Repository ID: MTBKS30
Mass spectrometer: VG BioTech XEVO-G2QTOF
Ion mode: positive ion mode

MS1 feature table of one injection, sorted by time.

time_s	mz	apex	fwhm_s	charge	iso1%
205	179.035	2.0e2	1	-	-
205	225.074	4.1e2	2	-	-
205	169.978	3.8e2	12	-	-
205	156.970	1.4e2	3	-	-
205	109.064	1.3e2	2	-	-
206	425.086	4.8e2	3	-	-
206	154.990	1.8e2	2	-	-
206	164.045	1.7e2	4	-	-
206	111.981	1.3e2	2	-	-
206	757.234	2.5e2	2	-	-
206	341.135	1.6e2	3	-	-
206	406.109	2.1e2	1	-	-
207	186.957	3.4e2	10	-	-
207	102.013	1.3e2	6	-	-
207	148.060	1.8e2	5	-	-
207	240.162	2.8e2	2	-	-
207	89.506	1.8e2	3	-	-
207	432.271	1.7e2	3	-	-
207	163.111	1.3e2	3	-	-
208	190.090	1.4e2	2	-	-
208	130.007	3.0e2	5	-	-
208	128.953	2.6e2	2	-	-
208	149.097	2.1e2	1	-	-
208	451.157	1.4e2	4	-	-
209	949.277	1.7e2	2	-	-
209	163.043	3.2e2	3	-	-
209	178.057	2.1e2	3	-	-
209	387.209	1.6e2	5	-	-
209	189.125	1.4e2	6	-	-
209	425.159	3.0e2	4	-	-
209	171.992	2.9e2	12	-	-
209	113.965	1.4e2	6	-	-
209	225.148	1.3e2	4	-	-
210	308.094	1.9e2	7	-	-
212	169.975	2.5e2	6	-	-
212	197.117	2.4e2	6	-	-
212	191.084	2.3e2	5	-	-
212	183.101	1.9e2	8	-	-
213	128.950	3.3e2	5	-	-
213	112.017	3.0e2	9	-	-
213	148.061	1.4e2	3	-	-
214	154.990	2.0e2	2	-	-
214	181.050	2.6e2	2	-	-
214	375.046	1.8e2	2	-	-
214	757.215	1.3e2	5	-	-
214	464.164	2.0e2	3	-	-
214	319.084	1.4e2	3	-	-
215	113.961	1.3e2	2	-	-
215	182.960	1.3e2	4	-	-
215	295.107	3.7e2	3	-	-
215	469.129	3.0e2	2	-	-
215	147.931	1.5e2	6	-	-
215	501.058	1.5e2	4	-	-
215	89.507	1.4e2	3	-	-
215	127.038	1.2e2	3	-	-
216	295.099	4.7e2	2	-	-
216	492.207	3.2e2	3	-	-
216	115.039	1.7e2	2	-	-
216	500.064	1.6e2	4	-	-
216	113.062	1.3e2	6	-	-
216	919.260	1.6e2	2	1	86
217	143.038	2.0e2	12	-	-
217	159.965	1.3e2	5	-	-
217	128.952	3.4e2	7	-	-
217	307.087	1.4e2	5	-	-
217	137.986	1.3e2	2	-	-
218	141.054	4.0e2	5	-	-
218	511.099	2.0e2	2	-	-
218	378.122	1.4e2	3	-	-
218	627.145	1.3e2	4	-	-
218	384.224	3.1e2	3	-	-
218	199.986	1.6e2	6	-	-
218	627.154	1.4e2	3	-	-
218	177.110	2.5e2	4	-	-
218	186.949	1.4e2	1	-	-
218	319.043	2.7e2	5	-	-
218	843.269	1.3e2	4	-	-
219	112.018	3.2e2	4	-	-
219	117.089	2.3e2	3	-	-
219	127.075	1.4e2	6	-	-
220	443.293	4.1e2	3	-	-
220	128.949	3.5e2	4	-	-
220	156.966	1.7e2	2	-	-
220	143.042	1.6e2	3	-	-
220	102.012	1.5e2	3	-	-
220	129.090	1.4e2	4	-	-
220	177.053	3.8e2	4	-	-
220	141.091	3.5e2	2	-	-
220	182.985	2.5e2	1	-	-
220	443.304	2.5e2	3	-	-
220	343.079	1.5e2	4	-	-
220	181.118	1.3e2	2	-	-
221	144.084	1.3e2	4	-	-
222	154.990	2.1e2	2	-	-
222	113.964	1.8e2	1	-	-
222	477.307	1.8e2	2	-	-
223	434.205	4.8e2	2	1	33
223	455.132	4.3e2	2	-	-
223	130.011	1.9e2	1	-	-
223	128.108	1.8e2	2	-	-
223	148.059	1.5e2	7	-	-
223	172.096	4.2e2	4	-	-
223	235.183	3.2e2	2	-	-
223	308.093	2.1e2	3	-	-
223	456.128	1.3e2	2	-	-
223	202.950	2.6e2	3	-	-
224	455.137	3.8e2	3	-	-
224	186.953	3.6e2	5	-	-
224	235.178	2.0e2	2	-	-
224	183.101	1.6e2	2	-	-
224	141.961	1.5e2	1	-	-
224	202.947	2.2e2	1	-	-
224	843.249	1.5e2	4	-	-
224	109.101	1.3e2	2	-	-
224	641.176	1.7e2	1	-	-
225	89.505	1.4e2	8	-	-
225	129.089	1.3e2	2	-	-
225	112.017	2.9e2	6	-	-
225	184.984	1.6e2	3	-	-
225	308.086	1.3e2	2	-	-
225	293.102	2.3e2	2	-	-
225	143.039	1.8e2	3	-	-
225	137.062	1.3e2	3	-	-
226	163.060	1.6e2	4	-	-
226	171.992	1.4e2	4	-	-
226	246.989	1.4e2	3	-	-
226	207.138	1.3e2	3	-	-
227	259.080	3.4e2	3	-	-
227	217.071	2.7e2	4	-	-
227	145.052	2.6e2	3	-	-
227	241.071	2.4e2	3	-	-
227	127.040	2.1e2	2	-	-
227	619.246	1.5e2	1	-	-
227	438.233	1.4e2	3	-	-
227	451.118	1.4e2	2	-	-
227	620.250	1.3e2	2	-	-
227	130.050	1.2e2	5	-	-
227	145.048	4.2e2	3	-	-
227	417.173	2.4e2	4	-	-
227	174.074	1.9e2	2	-	-
227	85.028	1.4e2	3	-	-
227	417.156	1.3e2	2	-	-
227	449.110	4.7e2	5	-	-
227	419.144	2.1e2	4	-	-
227	197.121	1.6e2	3	-	-
227	133.047	1.3e2	4	-	-
228	233.140	2.2e2	2	-	-
228	347.105	1.8e2	5	-	-
228	241.066	1.5e2	4	-	-
228	148.059	2.2e2	6	-	-
228	127.076	1.3e2	4	-	-
230	163.042	4.4e2	3	-	-
230	102.013	1.9e2	13	-	-
230	147.045	1.7e2	4	-	-
230	293.104	1.5e2	3	-	-
230	202.956	1.7e2	4	-	-
231	963.258	4.1e2	3	-	-
231	128.951	3.6e2	3	-	-
231	159.965	1.5e2	4	-	-
231	89.506	1.3e2	3	-	-
231	110.017	2.6e2	7	-	-
231	433.138	1.4e2	2	-	-
231	199.991	1.5e2	3	-	-
231	202.951	2.6e2	3	-	-
231	365.131	1.4e2	2	-	-
231	171.993	2.6e2	1	-	-
231	143.037	1.6e2	4	-	-
232	141.958	2.0e2	6	-	-
232	130.050	1.9e2	1	-	-
232	130.011	1.3e2	2	-	-
232	169.977	4.0e2	2	-	-
232	182.983	2.3e2	3	-	-
232	503.194	2.1e2	3	-	-
232	233.119	1.3e2	1	-	-
232	141.092	1.4e2	2	-	-
233	648.214	2.8e2	2	-	-
233	123.081	1.4e2	4	-	-
233	175.072	1.5e2	2	-	-
233	482.253	1.4e2	3	-	-
233	199.135	1.4e2	4	-	-
234	583.219	3.0e2	4	-	-
234	308.097	2.1e2	7	-	-
234	325.563	1.3e2	5	-	-
235	664.071	2.9e2	4	-	-
235	129.056	1.6e2	7	-	-
235	309.120	3.0e2	5	-	-
235	412.218	2.9e2	4	-	-
235	1274.241	2.4e2	6	-	-
235	665.088	1.9e2	4	-	-
235	148.062	1.4e2	3	-	-
236	141.957	1.4e2	6	-	-
236	630.621	1.3e2	3	-	-
237	325.057	2.9e2	4	-	-
237	345.570	1.9e2	8	-	-
237	155.110	1.8e2	6	-	-
237	183.103	1.3e2	9	-	-
239	503.189	2.9e2	8	-	-
239	156.964	1.3e2	6	-	-
239	308.085	1.3e2	9	-	-
240	157.085	1.5e2	2	-	-
